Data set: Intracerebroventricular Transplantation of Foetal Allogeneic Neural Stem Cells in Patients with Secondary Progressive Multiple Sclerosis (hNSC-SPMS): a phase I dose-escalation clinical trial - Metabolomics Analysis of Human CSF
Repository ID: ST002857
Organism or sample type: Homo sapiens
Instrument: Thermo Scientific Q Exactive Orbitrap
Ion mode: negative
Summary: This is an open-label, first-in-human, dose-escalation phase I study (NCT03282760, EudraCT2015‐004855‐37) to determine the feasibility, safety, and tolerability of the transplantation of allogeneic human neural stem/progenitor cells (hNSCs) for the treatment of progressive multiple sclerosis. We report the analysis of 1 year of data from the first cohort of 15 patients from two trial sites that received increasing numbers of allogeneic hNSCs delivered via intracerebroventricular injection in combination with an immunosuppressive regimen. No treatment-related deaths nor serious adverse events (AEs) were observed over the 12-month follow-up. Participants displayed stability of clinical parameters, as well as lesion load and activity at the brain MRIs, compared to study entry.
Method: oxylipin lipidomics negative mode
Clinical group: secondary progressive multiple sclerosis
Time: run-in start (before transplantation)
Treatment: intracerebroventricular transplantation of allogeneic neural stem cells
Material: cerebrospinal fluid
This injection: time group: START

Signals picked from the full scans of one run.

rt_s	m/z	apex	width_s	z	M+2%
94	267.073	2.1e4	10	-	-
94	149.071	1.5e5	68	-	-
94	129.066	3.9e4	57	-	-
94	156.998	2.3e4	26	-	-
94	207.125	2.3e4	9	-	-
94	204.966	2.1e4	5	-	-
95	138.055	1.3e5	65	-	-
95	239.140	2.3e4	3	-	-
95	197.902	2.2e4	18	-	-
95	335.961	2.0e4	5	-	-
95	170.093	4.8e4	62	-	-
95	139.087	3.0e4	69	-	-
95	117.059	2.1e4	3	-	-
95	110.060	2.0e4	9	-	-
96	220.109	7.3e4	62	-	-
96	151.087	6.2e4	67	-	-
96	102.947	5.1e4	65	-	-
96	224.104	3.8e4	61	-	-
96	225.124	3.3e4	61	-	-
96	223.109	2.8e4	29	-	-
96	250.120	2.4e4	36	-	-
96	263.152	2.1e4	14	-	-
96	213.088	2.0e4	2	-	-
97	256.130	2.5e4	27	-	-
97	198.936	2.3e4	38	-	-
97	297.901	2.0e4	7	-	-
97	236.104	4.5e4	60	-	-
97	310.855	3.1e4	32	-	-
97	118.965	2.5e4	33	-	-
97	167.046	2.0e4	5	-	-
97	207.051	2.0e4	3	-	-
98	152.082	4.2e4	66	-	-
98	397.889	2.1e4	5	-	-
98	163.087	7.6e4	66	-	-
98	239.903	5.5e4	57	-	-
98	177.066	3.6e4	63	-	-
98	136.893	3.4e4	2	-	-
98	195.088	2.7e4	16	-	-
98	309.857	2.6e4	14	-	-
98	252.136	2.6e4	37	-	-
98	202.964	2.0e4	11	-	-
99	143.045	1.0e5	73	-	-
99	183.077	6.9e4	66	-	-
99	197.093	5.6e4	68	-	-
99	145.930	4.6e4	61	-	-
99	222.088	4.2e4	61	-	-
99	199.062	2.3e4	7	-	-
99	196.072	2.3e4	19	-	-
99	213.002	2.1e4	7	-	-
99	238.120	2.6e4	32	-	-
99	129.029	2.1e4	9	-	-
99	168.113	5.3e4	63	-	-
99	281.950	2.5e4	50	-	-
99	115.029	2.0e4	3	-	-
100	172.097	3.6e4	27	-	-
100	201.088	2.1e4	6	-	-
100	207.931	1.5e5	57	-	-
100	171.077	4.0e4	57	-	-
100	154.050	3.4e4	84	-	-
100	116.034	2.5e4	31	-	-
100	122.060	2.3e4	58	-	-
100	169.086	2.0e4	7	-	-
101	119.060	5.2e4	71	-	-
101	107.049	2.6e4	10	-	-
101	245.983	2.1e4	4	-	-
101	584.139	2.0e4	5	-	-
101	191.082	4.1e4	61	-	-
101	202.108	3.1e4	51	-	-
101	162.893	9.9e4	149	-	-
101	237.099	2.8e4	26	-	-
101	231.968	2.8e4	55	-	-
102	157.061	4.1e4	66	-	-
102	161.893	4.0e4	146	-	-
102	164.930	3.9e4	48	-	-
102	141.030	3.1e4	39	-	-
102	136.893	3.0e4	3	-	-
102	117.045	2.7e4	60	-	-
102	241.892	2.5e4	29	-	-
102	229.069	2.2e4	15	-	-
102	447.064	2.2e4	12	-	-
102	205.962	2.0e4	7	-	-
102	167.082	1.1e5	65	-	-
102	206.093	9.4e4	62	-	-
102	168.077	7.1e4	66	-	-
102	160.892	7.1e4	149	-	-
102	233.104	5.3e4	64	-	-
102	169.061	4.8e4	66	-	-
102	193.109	4.1e4	63	-	-
102	191.057	3.1e4	28	-	-
102	185.093	3.0e4	60	-	-
102	225.897	2.1e4	4	-	-
102	214.098	2.0e4	3	-	-
102	250.156	2.0e4	10	-	-
103	153.066	1.1e5	68	-	-
103	149.035	3.1e4	31	-	-
103	163.051	2.7e4	28	-	-
103	184.108	2.2e4	3	-	-
103	123.055	2.2e5	73	-	-
103	208.109	7.7e4	63	-	-
103	179.936	7.3e4	57	-	-
